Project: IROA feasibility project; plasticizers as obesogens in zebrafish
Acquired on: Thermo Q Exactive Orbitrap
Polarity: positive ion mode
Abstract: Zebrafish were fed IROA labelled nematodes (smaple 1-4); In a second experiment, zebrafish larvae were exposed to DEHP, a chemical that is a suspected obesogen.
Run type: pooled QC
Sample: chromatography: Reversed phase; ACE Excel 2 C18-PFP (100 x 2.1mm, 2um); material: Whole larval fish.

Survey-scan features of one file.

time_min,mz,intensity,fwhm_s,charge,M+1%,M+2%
14.65,443.238,9.1e4,7,-,-,-
14.65,84.058,5.1e4,3,-,-,-
14.67,424.364,1.1e5,3,1,25,-
14.68,84.058,4.4e4,2,-,-,-
14.68,299.257,8.6e4,7,1,20,-
14.70,482.406,2.9e5,6,1,29,-
14.70,81.520,7.9e4,7,-,-,-
14.70,487.357,6.0e4,6,1,23,-
14.71,465.378,4.2e4,6,-,-,-
14.71,212.053,3.9e4,3,-,-,-
14.72,88.076,1.1e5,7,-,-,-
14.72,84.058,4.2e4,6,-,-,-
14.72,90.507,3.6e4,3,-,-,-
14.72,335.124,3.0e5,3,1,19,-
14.72,91.054,8.5e4,3,-,-,-
14.72,190.050,6.4e4,3,-,-,-
14.72,324.217,5.8e4,3,1,22,-
14.73,283.262,5.3e4,4,1,20,-
14.73,310.200,3.8e4,3,-,-,-
14.73,275.258,1.9e5,3,1,17,-
14.73,297.239,1.4e5,3,1,17,-
14.75,380.336,1.9e5,3,1,23,-
14.75,228.269,8.4e4,5,1,17,-
14.75,385.290,7.3e4,3,1,23,-
14.76,363.309,7.7e4,3,1,21,-
14.76,85.076,7.4e4,1,-,-,-
14.79,443.333,1.4e5,6,1,32,7
14.79,213.185,4.5e4,3,-,-,-
14.79,421.351,8.1e4,6,1,25,-
14.80,90.507,3.7e4,3,-,-,-
14.81,228.231,1.7e5,3,1,17,-
14.81,85.076,6.3e4,1,-,-,-
14.82,494.174,6.2e4,3,-,-,-
14.82,371.101,3.2e5,3,1,31,19
14.82,167.055,2.8e5,3,-,-,-
14.82,190.071,2.8e5,3,-,-,-
14.82,297.081,2.5e5,3,1,27,15
14.82,149.045,2.0e5,3,-,-,-
14.82,224.063,6.2e4,3,-,-,-
14.82,225.059,4.0e4,3,-,-,-
14.82,501.087,3.5e4,3,1,47,28
14.83,303.252,6.4e4,3,1,28,-
14.83,285.242,3.7e4,3,-,-,-
14.83,336.309,2.4e5,3,1,22,-
14.84,319.282,1.6e5,3,1,20,-
14.84,341.265,1.3e5,3,1,20,-
14.84,97.076,6.5e4,70,-,-,-
14.84,227.200,5.8e4,7,1,16,-
14.85,88.076,1.1e5,14,-,-,-
14.85,84.058,4.3e4,4,-,-,-
14.85,851.252,4.8e4,25,-,-,-
14.86,299.257,5.0e4,4,1,20,-
14.86,210.221,4.7e4,3,-,-,-
14.87,377.324,2.0e5,7,1,24,-
14.87,399.308,1.8e5,8,1,24,-
14.87,85.076,7.3e4,1,-,-,-
14.87,850.252,5.5e4,25,-,-,-
14.87,85.101,3.9e4,7,-,-,-
14.90,238.199,1.0e5,4,-,-,-
14.90,84.058,4.3e4,2,-,-,-
14.90,784.582,3.7e4,92,-,-,-
14.90,329.210,3.8e4,3,-,-,-
14.91,81.520,6.6e4,3,-,-,-
14.91,84.058,4.1e4,2,-,-,-
14.94,275.258,2.2e5,3,1,18,-
14.94,292.283,1.1e5,3,1,21,-
14.94,81.521,5.6e4,2,-,-,-
14.95,297.239,1.9e5,3,1,18,-
14.95,355.280,2.3e5,7,1,25,4
14.95,151.096,6.0e4,8,-,-,-
14.96,333.299,2.5e5,6,1,22,3
14.96,141.091,3.6e4,3,-,-,-
14.96,299.257,1.2e5,3,1,20,-
14.97,85.076,7.1e4,1,-,-,-
14.99,84.058,4.6e4,7,-,-,-
14.99,261.184,8.1e4,3,1,18,-
15.04,304.248,5.0e4,3,1,22,-
15.04,199.169,3.0e5,3,1,12,-
15.04,111.117,1.8e5,3,1,9,-
15.04,88.076,1.1e5,5,-,-,-
15.04,309.203,4.7e4,3,1,22,-
15.05,403.231,1.3e5,2,1,21,-
15.05,425.216,5.1e4,2,1,20,-
15.07,311.255,1.2e5,7,1,19,-
15.07,84.058,4.2e4,5,-,-,-
15.07,107.070,4.0e4,8,-,-,-
15.07,289.273,1.2e5,7,1,19,-
15.07,306.299,8.9e4,7,1,23,-
15.07,301.215,6.7e4,3,1,19,-
15.09,283.262,3.9e4,5,-,-,-
15.09,299.257,9.5e4,3,1,24,-
15.09,255.232,4.3e4,16,1,16,-
15.11,85.076,6.1e4,1,-,-,-
15.11,384.324,4.2e4,67,-,-,-
15.12,71.085,3.9e4,2,-,-,-
15.12,349.201,1.9e5,3,1,23,-
15.12,366.227,9.2e4,2,1,23,-
15.12,81.520,5.0e4,5,-,-,-
15.12,219.065,3.7e4,3,-,-,-
15.13,371.182,1.7e5,3,1,24,-
